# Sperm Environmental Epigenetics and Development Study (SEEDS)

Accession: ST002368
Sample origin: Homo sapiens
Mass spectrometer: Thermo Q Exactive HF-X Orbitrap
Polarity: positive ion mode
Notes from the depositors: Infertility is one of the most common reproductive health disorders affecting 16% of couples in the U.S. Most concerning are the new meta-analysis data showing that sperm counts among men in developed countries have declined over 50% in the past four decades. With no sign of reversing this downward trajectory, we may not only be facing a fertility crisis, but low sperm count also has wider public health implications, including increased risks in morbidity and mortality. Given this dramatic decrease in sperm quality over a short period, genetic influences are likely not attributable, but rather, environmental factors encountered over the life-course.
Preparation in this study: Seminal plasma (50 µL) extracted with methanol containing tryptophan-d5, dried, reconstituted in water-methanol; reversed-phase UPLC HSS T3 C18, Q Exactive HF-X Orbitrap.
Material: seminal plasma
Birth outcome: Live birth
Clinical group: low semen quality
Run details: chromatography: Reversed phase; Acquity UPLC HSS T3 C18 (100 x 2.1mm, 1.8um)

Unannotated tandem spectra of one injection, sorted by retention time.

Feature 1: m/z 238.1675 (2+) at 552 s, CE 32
- intense: 224.0638	229.1639
- moderate: 70.0658	114.1023	167.1181	208.0701	215.1640	224.1710	225.0442	229.6633
- faint: 58.0400	68.5379	81.0707	84.9592	111.0921	151.5073	175.1181	181.1164	208.0323	224.6708	305.0554

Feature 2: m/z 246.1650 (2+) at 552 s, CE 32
- intense: 83.0856	114.1027	183.9125	187.1153	196.1209	217.9544
- moderate: 55.0547	81.0703	145.0864	157.1229	162.1279	185.9275	187.6175	199.9432	201.9234	203.9377	213.9595	228.1551	231.9705	237.1608	288.1956	347.2438

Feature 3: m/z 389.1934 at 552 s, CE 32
- intense: 389.1934
- faint: 371.1797

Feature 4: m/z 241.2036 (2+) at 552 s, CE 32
- intense: 58.0654	123.1170	241.2059	342.2636
- moderate: 81.0701	95.0856	140.1434	143.0852	183.9129	201.9223	343.2676
- faint: 67.0546	84.0815	105.0335	157.1022	159.0809	185.0966	199.1493	223.1492	227.0244	227.9395	229.0008

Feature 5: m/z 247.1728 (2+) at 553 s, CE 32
- intense: 114.1027	229.1600	238.1677	247.1692
- moderate: 55.0548	81.0701	83.0855	91.0549	105.0704	119.0862	132.1161	133.1019	187.1166	187.6168	196.6241	215.1659	224.1717	233.0698	238.6691
- faint: 131.0869	175.1190	289.2004

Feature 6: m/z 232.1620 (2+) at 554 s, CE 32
- intense: 55.0548	83.0856	84.0806	173.1122	183.9141
- moderate: 81.0702	85.0281	86.0961	131.0840	143.0687	173.0480	173.6138	182.1172	199.9426	200.1535	201.0436	214.1522	217.9532	219.0243	234.1497	319.2386	363.2263

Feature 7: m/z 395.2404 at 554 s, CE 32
- intense: 395.2407
- moderate: 377.2297

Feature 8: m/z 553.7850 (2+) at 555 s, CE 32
- intense: 84.0446	337.1488	355.1612	449.3137	578.3434	706.4025
- moderate: 84.0809	101.0714	102.0555	110.0717	129.1027	181.0603	227.0651	383.1562	450.3203	491.3309	553.7805	556.3318	579.3362	688.3925	689.3770	707.4053

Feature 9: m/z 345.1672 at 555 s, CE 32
- intense: 345.1689
- faint: 84.0812	217.0480	229.0724	266.2199	296.9560	302.8035	313.1562	314.9672	327.1561	331.1614

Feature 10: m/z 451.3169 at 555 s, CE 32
- intense: 451.3127
- moderate: 336.2539	406.2955
- faint: 70.0653	71.0856	72.0811	81.0700	84.0809	99.0812	116.0707	159.1177	162.1285	204.1383	208.1329	209.1371	222.1489	318.2438	335.2043	390.3029	405.2900	433.2853	434.2900

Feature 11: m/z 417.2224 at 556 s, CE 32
- intense: 417.2227
- faint: 84.0809	137.0453	355.1924	373.2007	399.2168

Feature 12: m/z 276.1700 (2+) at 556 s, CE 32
- intense: 216.1023	258.1584	267.1645
- moderate: 84.0805	230.0781	236.1645	244.0958	258.0567	258.6618	267.6638
- faint: 55.0545	81.0696	91.0543	95.0859	105.0708	119.0856	121.0651	134.1046	147.1163	148.1194	160.1204	225.1177

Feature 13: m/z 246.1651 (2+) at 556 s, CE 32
- intense: 55.0547	83.0855	114.1027	183.9124	187.1154	196.1209
- moderate: 81.0700	139.0865	145.0859	162.1278	187.6180	196.6216	199.9436	201.9235	203.9383	213.9589	217.9540	228.1550	231.9681	237.1600	288.1956	347.2440

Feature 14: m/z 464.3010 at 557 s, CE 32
- intense: 464.3048
- moderate: 138.0916	184.0969	348.2171	446.2896
- faint: 81.0700	84.0809	86.0964	99.0811	105.0703	112.1121	119.0882	131.0864	156.1023	159.1159	165.0780	176.1422	222.1480	302.2111	418.2981	419.2996	428.2804

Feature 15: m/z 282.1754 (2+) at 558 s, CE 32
- intense: 242.1701	265.6304
- moderate: 114.1027	228.1729	233.1654	242.6235	242.6754	264.1644	266.1323	268.0728	273.1705	274.6359	282.1720
- faint: 70.0653	110.0713	233.6208	241.1626	243.1254	250.1662	273.6728	300.0632	375.1830

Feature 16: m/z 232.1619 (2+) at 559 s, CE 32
- intense: 55.0545	83.0856	84.0806	173.1123	363.2267
- moderate: 81.0706	85.0284	86.0967	131.0849	143.0702	173.0488	173.6151	182.1192	183.9131	199.9428	201.0469	214.1513	217.9532	219.0281	223.1573	234.1500	319.2405

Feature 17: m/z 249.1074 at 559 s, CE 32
- intense: 235.0921
- moderate: 217.0818
- faint: 55.0547	84.9599	95.0858	109.1015	119.0870	143.0841	147.0449	171.0804	174.9020	187.0713	188.9696	189.0206	199.0721	202.8957	202.9855	205.0820	220.9058	223.0915	231.1010	234.9519

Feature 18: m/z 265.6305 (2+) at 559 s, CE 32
- intense: 265.6295
- moderate: 55.0547	83.0855	84.9600	110.0718	156.0772	184.1103	193.1165	202.9853	206.1053	215.1109	216.1193	219.9006	220.9954	232.9966	237.9094	242.6288	251.0455	251.6317	251.9282	274.1423	274.6353

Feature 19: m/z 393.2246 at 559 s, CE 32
- intense: 393.2228
- moderate: 375.2145
- faint: 114.1026	290.2098	349.2610

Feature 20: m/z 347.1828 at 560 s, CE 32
- intense: 347.1824
- faint: 114.1029	329.1708

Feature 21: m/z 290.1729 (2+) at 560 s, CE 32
- intense: 272.1655	281.1678
- moderate: 70.0653	114.1028	226.1671	239.1216	250.1676	258.0558	272.6649	276.0663	281.6697
- faint: 87.0795	112.0874	175.1192	184.1209	228.1521	230.1212	244.1774	246.1960	254.1615	258.1606	259.1742

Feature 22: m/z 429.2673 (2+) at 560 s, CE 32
- intense: 114.1029	402.2522	411.2591	411.7571	420.2620	445.3167
- moderate: 70.0655	72.0809	81.0701	213.1295	297.1848	315.1945	332.2214	350.2325	380.2595	386.2710	389.2629	393.2470	402.7551	411.1379	420.7655	463.3308

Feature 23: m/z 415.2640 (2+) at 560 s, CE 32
- intense: 388.2456	397.1858
- moderate: 67.0547	81.0700	84.0811	95.0858	297.1862	347.2375	356.2379	359.1640	365.2507	370.7359	375.1834	377.1772	379.1510	379.2599	379.7471	388.7508	389.1644	395.1837	407.1811	461.3030

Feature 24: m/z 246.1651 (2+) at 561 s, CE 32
- intense: 55.0545	83.0857	114.1027	183.9123	187.1151	196.1212
- moderate: 81.0700	109.0655	145.0854	162.1276	175.1190	187.6168	196.6234	199.9443	201.9226	213.9596	217.9543	221.1768	231.9702	237.1590	288.1956	347.2455

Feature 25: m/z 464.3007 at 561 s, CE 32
- intense: 464.3051
- moderate: 138.0915	184.0969	348.2168	446.2916
- faint: 81.0700	84.0809	86.0964	93.0699	99.0807	119.0879	131.0864	156.1023	159.1174	222.1488	261.1856	302.2109	364.2285	418.2944	419.2975	420.3180	428.2844

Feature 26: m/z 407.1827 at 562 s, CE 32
- intense: 371.1537	389.1637
- moderate: 221.0464	319.1602	353.1423
- faint: 56.9652	72.0807	165.0227	179.0381	183.0334	197.0485	223.0641	239.0596	245.0826	247.0630	261.0813	263.0944	265.0749	301.1521	327.1172	345.1354	389.2598

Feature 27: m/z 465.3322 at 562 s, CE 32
- intense: 465.3297
- moderate: 84.0809	420.3112
- faint: 81.0702	86.0960	99.0802	101.1083	105.0698	130.0867	138.0918	159.1177	184.0964	185.1006	222.1495	236.1654	303.2158	318.2448	336.2542	348.2225	349.2242	421.3410	447.3094

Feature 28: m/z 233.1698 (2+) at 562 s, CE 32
- intense: 224.1646
- moderate: 84.0807	167.1122	210.1673	215.1589	224.6661
- faint: 55.0544	83.0859	99.0803	153.1154	155.0385	167.6141	173.0478	174.1189	201.0471	201.1624	201.6625	202.1689	210.6691	215.6620	219.0228	402.2975

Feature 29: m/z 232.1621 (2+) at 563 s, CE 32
- intense: 55.0546	83.0856	84.0807	173.1122	183.9127	363.2273
- moderate: 81.0699	85.0281	86.0959	131.0837	143.0701	173.0484	182.1181	201.0463	201.9238	214.1552	217.9534	219.0275	223.1550	224.1638	234.1483	319.2381

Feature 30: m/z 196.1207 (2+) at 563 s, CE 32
- intense: 105.9349	149.9612
- moderate: 89.9400	117.9349	131.9502	163.9769	167.9714
- faint: 55.9347	71.9294	72.9373	73.9453	90.9481	102.9475	104.9639	107.9507	118.9426	119.9501	123.9456	132.9579	135.9447	136.9537	162.1276

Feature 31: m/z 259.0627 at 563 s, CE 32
- intense: 245.0467
- moderate: 227.0331
- faint: 72.9377	84.9598	127.0507	128.9646	131.0866	144.9598	168.9259	179.0172	185.9299	199.1491	203.9419	212.9472	213.9617	215.0366	218.8692	225.0197	230.9553	241.1567	243.0326	244.9264

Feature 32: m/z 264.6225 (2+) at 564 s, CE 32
- intense: 264.6227
- moderate: 110.0716	242.1134
- faint: 83.0601	95.0601	156.0771	202.9853	219.6243	220.9982	232.6122	233.1088	234.1136	237.1213	241.6190	242.6213	243.1183	250.6233	255.6150	273.6283	274.1271	373.1684	391.1812

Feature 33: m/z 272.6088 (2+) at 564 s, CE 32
- intense: 240.6010	263.6037	272.6094
- moderate: 110.0711	241.1028	254.5982	256.6337	258.9008	263.1063	264.1053
- faint: 202.9124	218.8687	220.8837	226.0868	231.5954	240.1018	249.6062	254.1633	255.0980	257.1351	257.9053	279.6171

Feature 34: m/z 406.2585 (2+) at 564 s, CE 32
- intense: 81.0700	84.0809	356.2385	363.1188	370.2331	379.2443	389.1617	461.3006
- moderate: 72.0811	99.0808	279.1739	297.1870	338.2322	347.2350	370.7479	379.7473	388.2508	388.7634	397.2757	397.7886	415.2979	443.2852

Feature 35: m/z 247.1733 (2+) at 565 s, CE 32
- intense: 238.1677
- moderate: 114.1028	167.1178	215.1650	224.1703	229.1624	238.6691	247.1734
- faint: 55.0546	70.0652	71.0857	83.0856	112.0869	132.0788	175.1170	181.1147	188.1220	208.1511	215.6626	216.1725	224.6720	229.6628

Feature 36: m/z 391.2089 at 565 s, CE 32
- intense: 391.2090
- faint: 373.1979

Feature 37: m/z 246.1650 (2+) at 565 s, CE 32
- intense: 55.0545	83.0856	114.1028	183.9121	187.1150	196.1208
- moderate: 72.0809	81.0700	145.0855	162.1286	187.6162	196.6246	199.9438	213.9594	217.9539	224.1703	228.1550	231.9704	237.1601	238.1672	288.1949	347.2421

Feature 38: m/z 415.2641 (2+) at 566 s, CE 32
- intense: 81.0702	84.0806	131.0858	379.2490	388.2469	397.1779	398.2003	461.3035
- moderate: 95.0856	99.0806	133.1009	147.1139	256.0997	297.1840	315.1936	347.2342	356.2385	370.2315	377.1705	388.7525	392.1850	395.1766

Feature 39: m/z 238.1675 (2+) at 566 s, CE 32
- intense: 238.1695
- moderate: 114.1025	167.1179	215.1648	224.0648	224.1698	229.1620	229.6651
- faint: 55.0546	70.0651	71.0856	112.0862	132.0791	175.1182	181.1147	196.1200	208.0715	208.1516	215.6656	216.1729	224.6734	388.2816

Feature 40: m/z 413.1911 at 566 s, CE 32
- intense: 395.1812	413.1853
- moderate: 377.1721
- faint: 171.0383	297.1119	301.1407	355.1905	373.1999

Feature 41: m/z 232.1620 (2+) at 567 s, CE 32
- intense: 55.0546	83.0856	84.0808	173.1125	363.2295
- moderate: 85.0286	86.0962	131.0847	143.0685	173.6138	182.1181	183.9121	201.0437	214.1505	219.0278	234.1501	319.2362
- faint: 81.0701	223.1584	345.2186	346.2045	364.2340

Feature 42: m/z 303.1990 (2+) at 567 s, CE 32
- intense: 257.1940	280.1967	303.2007
- moderate: 69.0699	257.6945	280.6983
- faint: 72.0810	81.0700	110.0717	214.1559	222.1636	239.1841	248.1907	248.6956	257.1315	279.7063	285.1852	288.9284	294.1963	336.2566	404.3189	445.3171

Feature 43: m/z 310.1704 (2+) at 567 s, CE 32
- intense: 110.0714	156.0767
- moderate: 84.0445	85.0285	130.0506	178.0972	299.1999	317.2126
- faint: 95.0605	121.1012	156.0475	176.0826	222.0891	260.6461	267.1082	269.6472	278.0546	281.1898	296.9171	300.2016	318.2180	472.2824

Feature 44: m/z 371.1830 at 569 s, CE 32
- intense: 371.1820
- faint: 84.0809

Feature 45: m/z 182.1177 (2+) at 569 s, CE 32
- intense: 72.9372	89.9400	90.9478	102.9478	104.9635	105.9350	119.9506	149.9611
- moderate: 55.9347	71.9294	84.0810	107.9506	117.9342	118.9428	120.9586	136.0758	137.9607	165.0548	173.1119
- faint: 81.0703	122.9743	123.0443

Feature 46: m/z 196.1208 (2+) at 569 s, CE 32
- intense: 105.9350	149.9612
- moderate: 71.9294	89.9401	117.9347	131.9503	163.9769
- faint: 55.9346	72.9373	73.9450	81.0703	90.9479	102.9481	104.9642	107.9511	118.9433	119.9506	123.9460	132.9593	135.9444	162.1275	167.9726

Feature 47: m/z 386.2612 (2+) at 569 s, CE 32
- intense: 81.0701	99.0807	368.1916
- moderate: 55.0543	67.0541	72.0807	95.0852	223.0050	234.1497	262.1636	280.1768	322.1891	332.2315	340.1988	341.2330	341.7388	350.2378	350.7397	359.2447	359.7451	619.4233
- faint: 109.0643

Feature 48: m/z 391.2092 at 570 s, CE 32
- intense: 391.2095
- faint: 373.1986

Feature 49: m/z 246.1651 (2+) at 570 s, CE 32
- intense: 55.0546	83.0856	114.1029	187.1154	196.1208
- moderate: 72.0809	81.0700	85.0649	145.0863	162.1279	183.9129	187.6175	196.6227	199.9448	237.1592	288.1967	347.2451
- faint: 109.0640	139.0870	175.1187	221.1765	228.1512

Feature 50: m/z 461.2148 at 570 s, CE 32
- intense: 443.2036	461.2111
- moderate: 399.2156	417.2245
- faint: 72.0806	84.0807	152.0559	355.1832	405.1294	415.2112	425.1904

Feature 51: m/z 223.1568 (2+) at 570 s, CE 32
- intense: 225.0431
- faint: 167.0856	181.1006	195.1170	205.0992	207.0327	209.0121	226.0436	227.0222

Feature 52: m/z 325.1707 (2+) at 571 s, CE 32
- intense: 123.0440	152.0563	202.8749	289.1769	293.1615	302.1657	308.9748	316.1654
- moderate: 63.0410	81.0700	107.0482	121.0652	218.8686	220.8833	261.1825	293.6634	296.9551	307.0786	314.9597	316.2344	415.3489	434.2660

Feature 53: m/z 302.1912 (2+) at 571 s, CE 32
- intense: 86.0963	110.0714	156.0762	279.7019	293.1837	472.2794
- moderate: 56.9581	84.0808	194.9738	256.1848	269.1604	270.6999	279.1904	293.6972	299.1980	316.8225	317.2095	373.7449	398.6259	405.7685

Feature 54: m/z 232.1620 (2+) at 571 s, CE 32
- intense: 172.0845	172.1212	174.0999	186.1371	214.1308
- moderate: 83.0856	130.0735	131.0501	132.0531	132.0883	133.0649	144.0889	145.1015	146.1049	148.0830	158.0691	160.1208	170.1056	173.0972	187.1117	196.1213	215.1064

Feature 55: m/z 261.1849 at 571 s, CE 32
- intense: 261.1835
- moderate: 95.0855	119.0858	133.1014	159.1168	201.1638	225.1643	243.1754
- faint: 81.0700	91.0546	93.0701	105.0702	107.0857	121.1014	131.0858	145.1014	147.1169	149.0963	169.1011	183.1172	199.1482	219.1152

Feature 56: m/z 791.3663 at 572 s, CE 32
- intense: 405.1362	423.1473
- moderate: 369.1146	387.1249
- faint: 259.0421	261.0599	277.0535	278.0561	279.0706	295.0660	317.1223	335.1321	343.0984	361.1103	386.1193	404.1342	422.1481

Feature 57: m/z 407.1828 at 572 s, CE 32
- intense: 371.1528	389.1637
- moderate: 165.0227	181.0172	221.0482	245.0859	263.0976	265.0743
- faint: 56.9651	193.0171	199.0285	219.0698	222.0584	223.0656	239.0570	247.0639	283.0837	301.1550	319.1608	327.1358	345.1475	353.1421

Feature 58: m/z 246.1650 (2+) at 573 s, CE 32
- intense: 55.0545	83.0855	114.1027	162.1294	183.9122	187.1146	196.1210	217.9544	228.1823
- moderate: 79.0542	81.0704	172.1199	186.1342	196.6216	199.9436	201.9228	213.9597	221.1751	231.9700	237.1588	288.1963	347.2421

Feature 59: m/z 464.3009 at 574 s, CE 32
- intense: 464.3050
- moderate: 348.2174
- faint: 81.0701	84.0809	99.0805	107.0729	119.0726	132.0812	165.0784	176.1443	220.1344	221.1416	222.1495	233.1427	302.2123	356.1105	382.1258	400.1332	418.1471	418.2966	419.2987	446.2914

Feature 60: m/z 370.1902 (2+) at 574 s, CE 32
- intense: 389.1625
- moderate: 81.0695	95.0861	121.1019	135.1175	147.1176	161.1328	315.1961	390.1683	407.1738
- faint: 105.0697	109.1014	133.1003	145.1018	152.6867	213.1283	231.1440	297.1890	301.1443	319.1561	352.1811	361.2639

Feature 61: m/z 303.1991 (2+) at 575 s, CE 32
- intense: 257.1938	280.1965	303.2001
- moderate: 110.0712	248.1888	257.6959	280.6984
- faint: 69.0701	109.0633	206.1595	214.1585	220.1557	234.1924	236.1714	239.1842	239.6790	248.6893	256.6851	271.1906	279.6940	294.1960	404.3169

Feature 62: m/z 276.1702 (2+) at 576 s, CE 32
- intense: 258.1561	267.1648
- moderate: 55.0545	81.0699	84.0804	91.0542	105.0705	106.0729	119.0860	120.0895	133.1013	134.1047	146.1038	147.1162	148.1197	159.1165	160.1209	235.1560	236.1640	244.1615	258.6628	267.6667

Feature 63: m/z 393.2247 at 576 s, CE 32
- intense: 393.2249
- faint: 375.2128
